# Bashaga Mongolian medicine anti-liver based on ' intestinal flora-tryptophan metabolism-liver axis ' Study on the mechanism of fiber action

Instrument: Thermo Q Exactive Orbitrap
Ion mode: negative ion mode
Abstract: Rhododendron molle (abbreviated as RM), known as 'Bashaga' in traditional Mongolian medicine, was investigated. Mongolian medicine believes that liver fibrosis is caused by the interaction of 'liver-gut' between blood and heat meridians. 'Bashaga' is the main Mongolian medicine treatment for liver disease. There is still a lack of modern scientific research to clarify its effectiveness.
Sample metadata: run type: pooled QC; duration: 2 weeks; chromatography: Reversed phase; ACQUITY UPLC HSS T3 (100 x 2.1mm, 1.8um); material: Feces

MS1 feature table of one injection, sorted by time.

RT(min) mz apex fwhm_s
8.54 206.824 3.8e4 26
8.58 428.028 6.1e5 6
8.58 453.050 4.2e5 6
8.58 477.359 3.3e5 11
8.58 446.089 3.2e5 6
8.58 438.056 3.1e5 6
8.58 458.067 2.9e5 11
8.58 580.333 1.8e5 11
8.58 424.156 1.7e5 13
8.58 414.127 1.2e5 17
8.58 441.158 1.1e5 9
8.58 463.343 7.0e4 13
8.58 241.793 5.6e4 71
8.58 220.873 4.7e4 78
8.58 698.910 4.6e4 22
8.58 363.910 3.8e4 13
8.58 721.525 3.8e4 9
8.62 507.317 5.5e5 9
8.62 647.362 2.4e5 13
8.62 395.153 2.0e5 17
8.62 469.257 1.6e5 26
8.62 401.091 1.5e5 9
8.62 463.380 1.1e5 24
8.62 551.395 6.8e4 82
8.62 473.327 6.5e4 26
8.62 442.190 6.1e4 21
8.62 498.292 5.5e4 15
8.62 429.301 4.7e4 11
8.62 204.863 4.2e4 33
8.65 301.266 2.4e5 6
8.65 504.219 2.0e5 9
8.65 557.201 1.8e5 6
8.65 524.308 1.4e5 6
8.65 347.259 1.2e5 15
8.65 524.223 8.6e4 11
8.65 494.106 6.2e4 58
8.65 499.310 5.9e4 20
8.65 353.216 5.4e4 13
8.65 410.253 4.6e4 11
8.65 181.838 4.5e4 13
